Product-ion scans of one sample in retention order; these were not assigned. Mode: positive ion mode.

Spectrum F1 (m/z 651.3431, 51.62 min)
634.2457 : 100% | 632.7523 : 4% | 341.3565 : 7% | 322.0212 : 34% | 295.2505 : 66% | 277.2484 : 8%

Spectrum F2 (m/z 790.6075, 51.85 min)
732.5692 : 100% | 731.7440 : 5% | 692.4873 : 5% | 649.5459 : 15% | 605.5789 : 48% | 604.5966 : 5% | 603.5929 : 3% | 183.9812 : 16%

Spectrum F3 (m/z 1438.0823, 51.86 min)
1378.9944 : 5% | 915.6503 : 6% | 889.6038 : 6% | 746.5646 : 15% | 732.5791 : 100% | 720.5620 : 13% | 706.5542 : 85%

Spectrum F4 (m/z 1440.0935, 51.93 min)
1381.1239 : 4% | 1380.1066 : 8% | 916.6699 : 7% | 915.6842 : 5% | 890.6707 : 6% | 889.6069 : 5% | 747.6529 : 15% | 746.6550 : 13% | 734.5848 : 19% | 733.6179 : 100% | 732.6943 : 88% | 721.6407 : 14% | 720.6455 : 12% | 708.5735 : 16% | 707.6101 : 84% | 706.6660 : 87%

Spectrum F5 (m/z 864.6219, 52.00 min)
846.7335 : 3% | 806.6705 : 24% | 702.7004 : 10% | 679.6740 : 14% | 653.6495 : 6% | 540.6296 : 100% | 522.6123 : 7%

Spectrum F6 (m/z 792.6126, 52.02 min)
774.5497 : 4% | 734.5934 : 100% | 733.4952 : 75% | 651.4891 : 5% | 609.5466 : 13% | 607.6537 : 11% | 183.9420 : 9%

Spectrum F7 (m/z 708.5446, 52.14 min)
186.0775 : 12% | 185.0769 : 28% | 184.0733 : 100%

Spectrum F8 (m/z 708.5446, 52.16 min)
186.0166 : 10% | 185.0371 : 27% | 184.0233 : 100%

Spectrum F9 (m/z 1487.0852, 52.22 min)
755.5983 : 100% | 754.6107 : 99% | 747.6368 : 10% | 746.6729 : 10% | 696.5864 : 15% | 695.5242 : 21% | 572.5194 : 12% | 571.5273 : 17%

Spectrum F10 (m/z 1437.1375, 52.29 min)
916.6202 : 4% | 915.6790 : 96% | 746.6642 : 9% | 733.6426 : 3% | 732.6528 : 100% | 719.7197 : 3% | 705.7067 : 63%

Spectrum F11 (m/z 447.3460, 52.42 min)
307.1900 : 33% | 289.1101 : 100% | 148.9793 : 6% | 141.0625 : 68% | 99.0255 : 15% | 85.0494 : 20%

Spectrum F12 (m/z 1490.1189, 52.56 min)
1431.0548 : 6% | 941.6830 : 6% | 915.6553 : 6% | 772.6417 : 15% | 758.6030 : 100% | 746.6501 : 14% | 732.6263 : 94%

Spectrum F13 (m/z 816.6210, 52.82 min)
799.7905 : 7% | 798.9611 : 7% | 758.6738 : 37% | 757.5854 : 9% | 718.6370 : 13% | 675.5652 : 13% | 631.6817 : 100% | 630.7789 : 25% | 629.6969 : 14% | 605.7301 : 15% | 184.0280 : 23%

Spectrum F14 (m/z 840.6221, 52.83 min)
822.6961 : 3% | 782.6539 : 45% | 781.5313 : 5% | 699.4626 : 6% | 655.6142 : 100% | 654.6243 : 16% | 653.6254 : 10% | 641.6735 : 5% | 629.6422 : 4%

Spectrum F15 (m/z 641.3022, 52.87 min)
624.1940 : 100% | 622.9136 : 6% | 339.9870 : 26% | 267.2169 : 63% | 249.1895 : 3%

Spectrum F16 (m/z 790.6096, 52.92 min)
732.6099 : 100% | 731.6096 : 8% | 730.6184 : 10% | 692.5125 : 15% | 649.6282 : 19% | 605.6028 : 59% | 604.6636 : 6% | 603.6293 : 3% | 591.6553 : 28% | 524.4039 : 6% | 183.9603 : 74%

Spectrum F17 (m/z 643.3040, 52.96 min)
626.3577 : 100% | 625.6206 : 25% | 624.0996 : 3% | 342.0827 : 19% | 341.0891 : 8% | 339.9550 : 12% | 269.3039 : 13% | 268.2949 : 11% | 267.2691 : 46%

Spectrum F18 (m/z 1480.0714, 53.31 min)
1422.3429 : 12% | 1421.1650 : 5% | 943.7480 : 4% | 942.8690 : 4% | 925.9619 : 4% | 906.8505 : 5% | 905.8947 : 4% | 774.7859 : 21% | 773.7363 : 10% | 767.8436 : 4% | 761.7715 : 36% | 760.6910 : 100% | 759.7791 : 76% | 758.7296 : 41% | 747.7388 : 4% | 736.7289 : 9% | 735.7762 : 9% | 735.0088 : 9% | 723.6897 : 27% | 722.6899 : 53% | 721.6838 : 81% | 720.7043 : 32%

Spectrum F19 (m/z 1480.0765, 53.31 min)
1470.7762 : 3% | 1442.9669 : 3% | 1368.2043 : 3% | 1318.7932 : 3% | 780.9637 : 4% | 677.6152 : 3% | 503.4710 : 3% | 492.8492 : 3% | 378.9801 : 3% | 349.2152 : 3% | 265.2386 : 4% | 200.1537 : 3% | 185.0767 : 11% | 184.0732 : 100% | 139.9597 : 3% | 124.9994 : 14%

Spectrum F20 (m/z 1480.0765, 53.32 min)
1421.0054 : 11% | 943.8091 : 5% | 942.7834 : 7% | 941.8237 : 4% | 904.8624 : 5% | 903.8088 : 4% | 844.4443 : 4% | 774.8254 : 7% | 773.7080 : 17% | 772.7031 : 9% | 760.6729 : 46% | 759.6636 : 100% | 758.6791 : 66% | 736.7510 : 7% | 735.7462 : 7% | 734.6172 : 12% | 722.6595 : 34% | 721.6570 : 70% | 720.6570 : 66%

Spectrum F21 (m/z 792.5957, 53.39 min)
651.6378 : 100% | 650.7007 : 41% | 649.7059 : 10% | 607.6845 : 36% | 606.7200 : 8% | 605.6896 : 5% | 184.0366 : 30%

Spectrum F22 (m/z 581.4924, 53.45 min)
564.6743 : 10% | 563.5645 : 57% | 545.6166 : 6% | 523.5044 : 11% | 507.6631 : 13% | 489.5964 : 14% | 470.5286 : 10% | 469.5363 : 54% | 381.4557 : 6% | 297.3708 : 6% | 283.2749 : 12% | 279.2648 : 100% | 277.2755 : 9% | 267.2423 : 29% | 265.2921 : 5% | 201.1512 : 11% | 199.1476 : 6% | 195.1299 : 7% | 187.1601 : 7% | 185.1625 : 14% | 145.1435 : 8% | 135.0529 : 9%

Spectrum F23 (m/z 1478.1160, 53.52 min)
1420.0525 : 7% | 942.7225 : 5% | 941.6138 : 6% | 904.7694 : 4% | 903.6793 : 5% | 773.6744 : 9% | 772.6268 : 14% | 759.6215 : 71% | 758.6318 : 100% | 735.6294 : 9% | 734.6091 : 13% | 721.6161 : 55% | 720.6121 : 88%

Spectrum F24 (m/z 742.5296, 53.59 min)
683.4628 : 7% | 601.5110 : 41% | 600.5085 : 5% | 599.5037 : 4% | 559.4698 : 17% | 537.4886 : 14% | 315.2803 : 9% | 314.2776 : 19% | 313.2741 : 13% | 203.1798 : 3% | 184.0736 : 100% | 146.9819 : 26% | 95.0854 : 4%

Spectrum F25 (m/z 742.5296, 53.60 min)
683.5129 : 25% | 601.5809 : 100% | 600.6688 : 16% | 599.6061 : 8% | 559.5349 : 3% | 184.0055 : 6%

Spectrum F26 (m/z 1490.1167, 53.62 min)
1431.0676 : 7% | 941.6509 : 5% | 915.6848 : 5% | 772.6178 : 15% | 758.5844 : 100% | 746.6313 : 13% | 732.5670 : 87%

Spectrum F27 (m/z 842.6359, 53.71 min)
784.6390 : 20% | 783.6708 : 7% | 657.6042 : 100% | 656.6053 : 16% | 655.5835 : 7% | 183.9469 : 27%

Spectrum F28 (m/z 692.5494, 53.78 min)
451.3433 : 4% | 186.0129 : 8% | 185.0182 : 25% | 184.0210 : 100%

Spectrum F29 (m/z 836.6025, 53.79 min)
754.6384 : 4% | 749.7098 : 3% | 651.6330 : 100% | 186.0747 : 3% | 185.0046 : 13% | 184.0201 : 45%

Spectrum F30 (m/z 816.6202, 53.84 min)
718.4865 : 13% | 631.5650 : 21% | 605.5493 : 15% | 184.0732 : 100% | 124.9996 : 4% | 95.0850 : 3%

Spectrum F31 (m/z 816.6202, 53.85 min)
758.6959 : 5% | 757.6438 : 6% | 718.5872 : 9% | 675.6792 : 12% | 631.6596 : 100% | 630.7859 : 6% | 617.6659 : 3% | 605.6409 : 24% | 183.9891 : 4%

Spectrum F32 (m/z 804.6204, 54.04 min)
745.4773 : 16% | 649.5185 : 30% | 621.4853 : 37% | 605.5501 : 100% | 599.5032 : 4% | 265.2525 : 5% | 184.0732 : 73% | 146.9817 : 8% | 102.0548 : 5%

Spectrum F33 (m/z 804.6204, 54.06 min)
746.6183 : 23% | 745.5540 : 16% | 744.8975 : 3% | 649.5838 : 22% | 605.6005 : 100%

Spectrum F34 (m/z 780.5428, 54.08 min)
780.5491 : 15% | 721.4774 : 25% | 597.4849 : 41% | 575.5035 : 12% | 184.0733 : 100% | 146.9818 : 21%

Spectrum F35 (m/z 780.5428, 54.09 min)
721.5797 : 100% | 597.5793 : 16% | 184.0018 : 13%

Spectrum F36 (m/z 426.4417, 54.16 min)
418.4114 : 18% | 410.3318 : 9% | 408.4066 : 100% | 397.4407 : 12% | 390.4322 : 25% | 380.3120 : 8% | 371.2576 : 11% | 367.3060 : 8% | 352.8999 : 9% | 351.4132 : 8% | 329.8597 : 8% | 327.3143 : 9% | 326.3933 : 11% | 314.3927 : 26% | 311.2739 : 13% | 259.2397 : 28% | 228.1202 : 13% | 211.2568 : 11% | 193.0843 : 13% | 164.0256 : 9% | 149.1353 : 8% | 118.9353 : 9%

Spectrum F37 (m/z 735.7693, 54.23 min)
718.6330 : 8% | 387.3153 : 7% | 376.2903 : 37% | 369.4324 : 100% | 368.4293 : 100% | 361.3035 : 10% | 350.2639 : 19%

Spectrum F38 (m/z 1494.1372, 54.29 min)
1435.1798 : 5% | 930.7374 : 7% | 929.6489 : 4% | 762.6979 : 6% | 761.6168 : 17% | 760.6877 : 10% | 748.6277 : 42% | 747.6145 : 100% | 746.6099 : 72%

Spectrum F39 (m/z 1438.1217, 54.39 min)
1379.1553 : 4% | 929.7020 : 11% | 875.6976 : 3% | 760.6648 : 16% | 747.6914 : 7% | 746.6453 : 75% | 706.7471 : 11% | 692.6349 : 100% | 691.7913 : 8% | 690.6288 : 5%

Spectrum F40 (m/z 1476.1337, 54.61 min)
1417.1458 : 7% | 967.7305 : 12% | 798.6796 : 16% | 785.6685 : 5% | 784.6354 : 89% | 760.5992 : 7% | 759.6356 : 9% | 758.6246 : 14% | 718.6150 : 14% | 717.6018 : 7% | 716.7158 : 8% | 706.6543 : 9% | 692.6505 : 100% | 691.7357 : 4%

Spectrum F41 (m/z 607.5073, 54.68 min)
589.5665 : 16% | 571.5068 : 3% | 551.3226 : 31% | 309.2072 : 6% | 279.2343 : 100% | 277.2941 : 5% | 267.2227 : 4% | 266.2758 : 6% | 265.2046 : 7% | 261.2738 : 4% | 211.0962 : 3% | 135.0120 : 4%

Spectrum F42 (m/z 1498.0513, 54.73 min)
1439.1439 : 16% | 977.2139 : 4% | 949.7533 : 4% | 915.6543 : 5% | 889.8124 : 4% | 808.6639 : 14% | 806.8281 : 7% | 796.6993 : 6% | 794.2877 : 6% | 792.7260 : 23% | 782.6959 : 26% | 781.5887 : 5% | 780.6973 : 19% | 766.6256 : 100% | 749.6650 : 4% | 746.7940 : 10% | 732.6202 : 67% | 718.7321 : 6% | 717.7635 : 6% | 716.6653 : 26% | 706.6576 : 5% | 690.7291 : 12%

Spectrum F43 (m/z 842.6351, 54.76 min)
824.9084 : 7% | 784.7811 : 37% | 783.6263 : 54% | 782.6411 : 10% | 701.7526 : 7% | 659.7198 : 6% | 657.6943 : 100% | 656.7623 : 17% | 655.7196 : 9% | 643.7407 : 4% | 464.4936 : 3% | 184.1268 : 5%

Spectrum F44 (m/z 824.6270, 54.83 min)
807.6821 : 7% | 806.7783 : 6% | 766.7151 : 52% | 765.6519 : 21% | 742.6981 : 12% | 726.6976 : 4% | 723.7190 : 7% | 683.7717 : 3% | 641.4846 : 3% | 639.6337 : 100% | 627.5842 : 4% | 625.5328 : 30% | 613.7907 : 4% | 186.0218 : 3% | 185.0492 : 4% | 184.0652 : 31%

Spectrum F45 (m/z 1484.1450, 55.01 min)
1426.1641 : 8% | 950.6741 : 6% | 949.8845 : 6% | 901.7195 : 4% | 793.7477 : 4% | 792.7551 : 5% | 781.6625 : 9% | 780.6519 : 13% | 768.7129 : 3% | 767.6406 : 54% | 766.6536 : 64% | 733.7054 : 7% | 732.6473 : 11% | 719.6486 : 61% | 718.6720 : 100% | 717.8600 : 4% | 692.6891 : 6%

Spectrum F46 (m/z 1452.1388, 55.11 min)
1393.1060 : 5% | 917.6670 : 11% | 901.7703 : 3% | 748.6547 : 14% | 735.6085 : 6% | 734.5970 : 69% | 732.6788 : 13% | 718.6542 : 100% | 717.7941 : 8% | 716.6857 : 6%

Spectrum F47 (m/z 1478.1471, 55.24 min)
1419.2150 : 7% | 943.8145 : 10% | 917.7665 : 4% | 901.7468 : 3% | 774.7133 : 15% | 760.7029 : 69% | 758.7715 : 4% | 748.6710 : 5% | 744.7074 : 36% | 743.7222 : 9% | 742.7083 : 7% | 736.7025 : 3% | 735.6846 : 8% | 734.6873 : 27% | 732.7418 : 11% | 718.6533 : 100%

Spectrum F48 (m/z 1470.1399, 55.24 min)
185.0769 : 12% | 184.0733 : 100% | 124.9997 : 11% | 98.9839 : 4%

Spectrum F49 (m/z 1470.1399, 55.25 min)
1410.2806 : 3% | 919.7136 : 4% | 918.7191 : 6% | 917.7510 : 5% | 750.6699 : 5% | 749.6978 : 15% | 748.6720 : 11% | 736.6539 : 30% | 735.6461 : 100% | 734.6674 : 77%

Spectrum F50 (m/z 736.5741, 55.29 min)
186.0340 : 12% | 185.0191 : 29% | 184.0262 : 100%

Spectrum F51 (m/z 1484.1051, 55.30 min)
1466.3582 : 15% | 1425.2068 : 14% | 951.8069 : 37% | 925.8420 : 12% | 903.8247 : 26% | 847.6088 : 12% | 803.9420 : 25% | 794.6328 : 19% | 780.0060 : 22% | 768.6906 : 39% | 766.6720 : 39% | 763.9337 : 11% | 751.0837 : 12% | 748.6603 : 19% | 742.6874 : 100% | 736.7153 : 29% | 732.7225 : 35% | 721.6274 : 10% | 720.8852 : 13% | 719.7593 : 14% | 718.7095 : 74% | 716.7311 : 25%

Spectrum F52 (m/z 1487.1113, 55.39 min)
1428.4030 : 7% | 1427.5476 : 20% | 854.1743 : 14% | 783.7941 : 19% | 782.6277 : 85% | 769.7153 : 66% | 768.7518 : 48% | 760.7327 : 7% | 757.5858 : 28% | 756.7313 : 18% | 745.5594 : 50% | 744.7888 : 6% | 743.7919 : 13% | 742.7000 : 4% | 740.6761 : 10% | 732.5111 : 9% | 727.6046 : 10% | 719.6593 : 48% | 718.6179 : 100% | 704.6912 : 22% | 692.7399 : 5% | 594.5399 : 13%

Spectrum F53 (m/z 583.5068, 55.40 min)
565.5739 : 33% | 527.5790 : 4% | 509.5153 : 6% | 491.5594 : 22% | 425.4636 : 6% | 381.4551 : 3% | 303.2893 : 3% | 287.3156 : 6% | 285.2094 : 14% | 279.2900 : 100% | 277.2453 : 8% | 271.3102 : 8% | 269.2100 : 22% | 267.2914 : 9% | 261.2971 : 4% | 203.1380 : 8% | 201.1341 : 5% | 187.1466 : 4% | 171.1467 : 3% | 135.0079 : 4%

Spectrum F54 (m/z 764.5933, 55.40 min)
187.0813 : 10% | 186.0778 : 43% | 185.0770 : 42% | 184.0735 : 100%

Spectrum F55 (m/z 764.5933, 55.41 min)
705.6154 : 5% | 187.0046 : 8% | 185.9956 : 46% | 184.9995 : 49% | 184.0348 : 100%

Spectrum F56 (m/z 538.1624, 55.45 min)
417.0351 : 94% | 416.0371 : 16% | 415.0360 : 10% | 361.0262 : 13% | 346.9739 : 21% | 344.9764 : 9% | 343.0154 : 22% | 341.0177 : 8% | 328.9632 : 18% | 301.0591 : 74% | 300.0624 : 30% | 299.0618 : 62% | 283.0486 : 100% | 282.0518 : 41% | 281.0512 : 90% | 223.0656 : 14% | 221.0845 : 15% | 167.0556 : 9% | 151.0415 : 21% | 150.0439 : 10% | 149.0448 : 83% | 147.0656 : 27%

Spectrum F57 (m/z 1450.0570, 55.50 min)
948.8204 : 21% | 947.8259 : 20% | 946.8905 : 8% | 760.5845 : 13% | 734.6279 : 3% | 726.5688 : 46% | 725.5391 : 100% | 724.6149 : 57% | 723.7499 : 7% | 707.5748 : 7% | 706.7957 : 8% | 690.6463 : 7% | 584.5918 : 11% | 583.6010 : 5% | 365.3058 : 20% | 364.2433 : 36% | 362.2118 : 8% | 361.1907 : 11%

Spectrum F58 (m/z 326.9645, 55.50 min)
326.9655 : 100% | 311.9411 : 1%

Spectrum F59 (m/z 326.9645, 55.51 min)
309.3035 : 35% | 267.2224 : 45% | 250.9809 : 100% | 175.0565 : 33%

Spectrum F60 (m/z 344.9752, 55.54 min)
329.3195 : 50% | 327.3864 : 100% | 301.3575 : 25% | 285.2279 : 16% | 271.2683 : 20% | 233.2697 : 11% | 201.1270 : 73% | 163.1163 : 10% | 151.1424 : 24%

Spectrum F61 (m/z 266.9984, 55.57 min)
224.9792 : 100%

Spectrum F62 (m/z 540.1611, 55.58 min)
419.0330 : 28% | 348.9716 : 19% | 346.9737 : 22% | 343.0145 : 13% | 330.9607 : 13% | 328.9630 : 15% | 303.0567 : 33% | 302.0594 : 23% | 301.0594 : 74% | 300.0625 : 18% | 299.0612 : 20% | 285.0458 : 39% | 284.0488 : 34% | 283.0485 : 100% | 282.0515 : 25% | 281.0515 : 31% | 223.0799 : 13% | 151.0417 : 43% | 150.0439 : 18% | 149.0622 : 13% | 149.0450 : 67% | 147.0657 : 21%

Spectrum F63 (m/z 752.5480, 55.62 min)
734.6066 : 49% | 693.6352 : 6% | 611.6579 : 5% | 572.6861 : 4% | 392.3174 : 27% | 391.3307 : 48% | 390.3224 : 25% | 389.3088 : 35% | 388.3161 : 40% | 387.2950 : 22% | 366.2874 : 46% | 365.2859 : 100% | 364.3055 : 64% | 362.3239 : 11% | 361.2886 : 6% | 266.2663 : 4%

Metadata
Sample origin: Homo sapiens
Mass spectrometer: LTQ Orbitrap Velos
Study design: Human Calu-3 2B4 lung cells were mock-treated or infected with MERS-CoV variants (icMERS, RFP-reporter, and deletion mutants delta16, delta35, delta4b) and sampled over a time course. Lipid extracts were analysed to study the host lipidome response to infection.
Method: lipidomics, positive mode
Material: Calu-3 2B4 cells
Treatment: MERS-CoV delta4b mutant infection
Time: 0 hours
Study: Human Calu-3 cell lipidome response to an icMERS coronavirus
